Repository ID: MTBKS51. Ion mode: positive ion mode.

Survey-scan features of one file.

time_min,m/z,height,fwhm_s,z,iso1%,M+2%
16.94,571.439,1.2e2,7,-,-,-
16.94,725.349,1.2e2,4,-,-,-
16.94,512.398,1.2e2,7,-,-,-
16.94,557.428,1.1e2,6,-,-,-
16.94,741.428,8.3e1,3,-,-,-
16.94,688.635,8.0e1,7,-,-,-
16.94,759.378,7.0e1,4,-,-,-
16.94,645.368,6.8e1,4,-,-,-
16.94,804.444,6.8e1,3,-,-,-
16.94,625.512,6.6e1,4,-,-,-
16.94,470.437,6.5e1,10,-,-,-
16.94,691.639,5.3e1,7,-,-,-
16.94,644.459,5.0e1,9,-,-,-
16.95,542.414,1.5e2,10,-,-,-
16.95,692.393,1.5e2,5,-,-,-
16.95,782.460,1.3e2,4,-,-,-
16.95,811.489,1.3e2,4,-,-,-
16.95,734.399,1.1e2,3,1,60,-
16.95,821.483,1.0e2,3,-,-,-
16.95,774.423,9.9e1,3,-,-,-
16.95,762.433,9.6e1,4,-,-,-
16.95,822.492,9.3e1,3,-,-,-
16.95,685.406,7.4e1,4,-,-,-
16.95,658.602,7.3e1,3,-,-,-
16.95,569.555,7.3e1,7,-,-,-
16.95,336.276,6.6e1,3,-,-,-
16.95,1531.879,6.1e1,3,-,-,-
16.95,737.385,6.0e1,4,-,-,-
16.95,637.509,4.9e1,4,-,-,-
16.96,335.261,1.6e2,3,-,-,-
16.96,712.431,1.4e2,4,-,-,-
16.96,591.522,1.4e2,6,-,-,-
16.96,492.430,1.3e2,13,-,-,-
16.96,805.427,1.3e2,3,-,-,-
16.96,729.455,1.2e2,4,-,-,-
16.96,672.405,1.2e2,3,-,-,-
16.96,531.438,9.7e1,3,-,-,-
16.96,581.561,9.6e1,4,-,-,-
16.96,837.520,9.1e1,4,-,-,-
16.96,627.513,8.7e1,4,-,-,-
16.96,763.462,7.8e1,4,-,-,-
16.96,714.418,6.8e1,4,-,-,-
16.96,1484.899,6.5e1,2,1,95,-
16.96,664.359,6.1e1,4,-,-,-
16.96,636.598,1.6e2,10,-,-,-
16.96,595.575,1.1e2,5,-,-,-
16.96,773.453,9.2e1,4,-,-,-
16.96,650.509,5.6e1,6,-,-,-
16.97,542.539,4.7e1,5,-,-,-
16.98,628.524,1.4e2,3,-,-,-
16.98,499.384,8.7e1,5,-,-,-
16.98,638.633,7.9e1,3,-,-,-
16.98,665.629,7.5e1,3,-,-,-
16.98,674.390,7.2e1,4,-,-,-
16.98,395.318,6.2e1,4,-,-,-
16.99,702.185,1.6e2,3,-,-,-
16.99,607.566,1.3e2,5,-,-,-
16.99,635.583,1.2e2,6,-,-,-
16.99,507.431,1.2e2,5,-,-,-
16.99,704.183,9.8e1,3,-,-,-
16.99,952.558,9.7e1,5,-,-,-
16.99,229.194,9.6e1,5,-,-,-
16.99,453.393,9.3e1,5,-,-,-
16.99,555.438,8.9e1,3,-,-,-
16.99,616.448,8.9e1,5,-,-,-
16.99,657.525,8.6e1,4,-,-,-
17.00,602.536,1.5e2,4,-,-,-
17.00,605.538,1.4e2,4,-,-,-
17.00,565.520,1.2e2,10,-,-,-
17.00,547.472,1.0e2,6,-,-,-
17.00,336.309,9.6e1,3,-,-,-
17.00,610.501,8.5e1,5,-,-,-
17.00,540.418,7.4e1,7,-,-,-
17.00,711.575,5.7e1,8,-,-,-
17.00,433.336,5.2e1,15,-,-,-
17.01,339.865,1.6e2,3,-,-,-
17.01,503.406,1.1e2,5,-,-,-
17.01,461.359,1.0e2,4,-,-,-
17.01,464.394,1.0e2,3,-,-,-
17.01,698.597,1.0e2,4,-,-,-
17.01,481.427,8.3e1,8,-,-,-
17.01,515.410,8.3e1,3,-,-,-
17.01,484.471,5.9e1,2,-,-,-
17.01,366.315,1.5e2,6,-,-,-
17.01,352.313,1.2e2,2,-,-,-
17.01,517.416,1.2e2,14,-,-,-
17.01,533.453,1.2e2,9,-,-,-
17.01,697.598,1.1e2,5,-,-,-
17.01,193.155,1.0e2,5,-,-,-
17.01,354.332,1.0e2,3,-,-,-
17.01,482.453,9.2e1,5,-,-,-
17.01,559.474,7.7e1,7,-,-,-
17.01,211.165,7.7e1,5,-,-,-
17.01,631.565,7.4e1,4,-,-,-
17.01,380.328,7.3e1,2,-,-,-
17.01,672.617,7.2e1,4,-,-,-
17.01,303.296,7.1e1,4,-,-,-
17.01,209.152,7.0e1,4,-,-,-
17.01,379.361,6.9e1,4,-,-,-
17.01,686.617,6.5e1,3,-,-,-
17.01,456.423,5.4e1,4,-,-,-
17.01,527.525,4.9e1,6,-,-,-
17.02,226.176,1.6e2,5,-,-,-
17.02,624.608,1.3e2,12,-,-,-
17.02,672.485,8.7e1,5,-,-,-
17.02,266.166,7.3e1,3,-,-,-
17.02,448.366,6.7e1,8,-,-,-
17.02,367.305,5.9e1,9,-,-,-
17.03,571.448,1.4e2,6,-,-,-
17.03,557.436,1.3e2,9,-,-,-
17.03,579.539,1.2e2,13,-,-,-
17.03,611.486,7.8e1,6,-,-,-
17.03,583.453,7.7e1,5,-,-,-
17.03,425.367,7.6e1,6,-,-,-
17.03,702.655,7.3e1,7,-,-,-
17.03,175.145,7.2e1,4,-,-,-
17.03,659.593,6.5e1,4,-,-,-
17.04,595.561,1.2e2,4,-,-,-
17.04,626.524,1.2e2,7,-,-,-
17.04,617.546,1.1e2,7,-,-,-
17.04,685.566,9.3e1,6,-,-,-
17.04,710.608,6.9e1,3,-,-,-
17.04,975.509,6.9e1,7,-,-,-
17.04,742.568,6.5e1,6,-,-,-
17.04,250.172,6.3e1,4,-,-,-
17.04,998.588,4.6e1,4,-,-,-
17.05,638.614,1.4e2,5,-,-,-
17.05,668.577,1.1e2,14,-,-,-
17.05,968.580,8.0e1,7,-,-,-
17.05,597.589,7.8e1,23,-,-,-
17.05,509.347,6.7e1,4,-,-,-
17.05,725.586,5.6e1,4,-,-,-
17.06,658.482,1.5e2,16,-,-,-
17.06,506.444,1.5e2,16,-,-,-
17.06,630.565,1.5e2,9,-,-,-
17.06,491.409,1.1e2,6,-,-,-
17.06,696.590,1.0e2,5,-,-,-
17.06,713.575,7.9e1,4,-,-,-
17.06,788.587,7.6e1,6,-,-,-
17.06,486.377,6.9e1,5,-,-,-
17.06,569.564,6.6e1,5,-,-,-
17.06,511.382,5.8e1,4,-,-,-
17.07,758.189,1.5e2,10,1,78,66
17.07,702.511,1.5e2,12,-,-,-
17.07,612.503,1.5e2,9,-,-,-
17.07,712.592,1.2e2,6,-,-,-
17.07,459.343,9.9e1,9,-,-,-
17.07,597.580,9.1e1,6,-,-,-
17.07,436.365,8.8e1,9,-,-,-
17.07,425.357,8.0e1,11,-,-,-
17.07,392.294,7.9e1,7,-,-,-
17.07,933.491,6.8e1,4,-,-,-
17.07,446.334,6.7e1,5,-,-,-
17.07,717.527,5.7e1,4,-,-,-
17.07,577.519,1.5e2,16,-,-,-
17.07,657.535,1.4e2,6,-,-,-
17.07,441.353,1.3e2,10,-,-,-
17.07,512.498,1.2e2,14,1,44,-
17.07,335.269,1.2e2,33,-,-,-
17.07,539.509,1.2e2,6,-,-,-
17.07,569.455,1.1e2,13,-,-,-
17.07,928.527,1.0e2,10,-,-,-
17.07,658.604,8.8e1,7,-,-,-
17.07,933.477,6.9e1,6,-,-,-
17.07,514.407,6.8e1,3,-,-,-
17.07,637.621,6.7e1,5,-,-,-
17.07,789.568,6.6e1,5,-,-,-
17.07,611.161,6.4e1,6,-,-,-
17.07,470.449,6.3e1,4,-,-,-
17.07,500.394,6.0e1,6,-,-,-
17.07,718.688,5.1e1,5,-,-,-
17.07,149.022,4.7e1,21,-,-,-
17.07,848.468,4.4e1,3,-,-,-
17.08,567.541,1.2e2,13,-,-,-
17.08,627.514,1.1e2,4,-,-,-
17.08,654.552,1.0e2,11,-,-,-
17.08,475.383,9.5e1,7,-,-,-
17.08,692.653,9.5e1,6,-,-,-
17.08,411.343,8.6e1,26,-,-,-
17.08,570.572,6.1e1,15,-,-,-
17.08,537.146,4.8e1,6,-,-,-
17.09,644.575,1.5e2,19,1,61,-
17.09,498.379,1.4e2,9,-,-,-
17.09,672.603,1.2e2,9,-,-,-
17.09,513.401,1.2e2,25,-,-,-
17.09,726.596,9.1e1,3,-,-,-
17.09,443.315,8.9e1,4,-,-,-
17.09,474.376,7.1e1,5,-,-,-
17.09,553.420,6.3e1,7,-,-,-
17.09,888.494,5.8e1,6,-,-,-
17.09,322.289,5.7e1,3,-,-,-
17.09,377.296,5.0e1,9,-,-,-
17.09,412.360,5.0e1,4,-,-,-
17.09,538.143,4.6e1,4,-,-,-
17.10,568.554,1.6e2,5,-,-,-
17.10,587.478,1.5e2,5,-,-,-
17.10,670.564,1.4e2,18,-,-,-
17.10,589.508,1.4e2,8,-,-,-
17.10,643.532,1.1e2,5,-,-,-
17.10,754.631,6.5e1,7,-,-,-
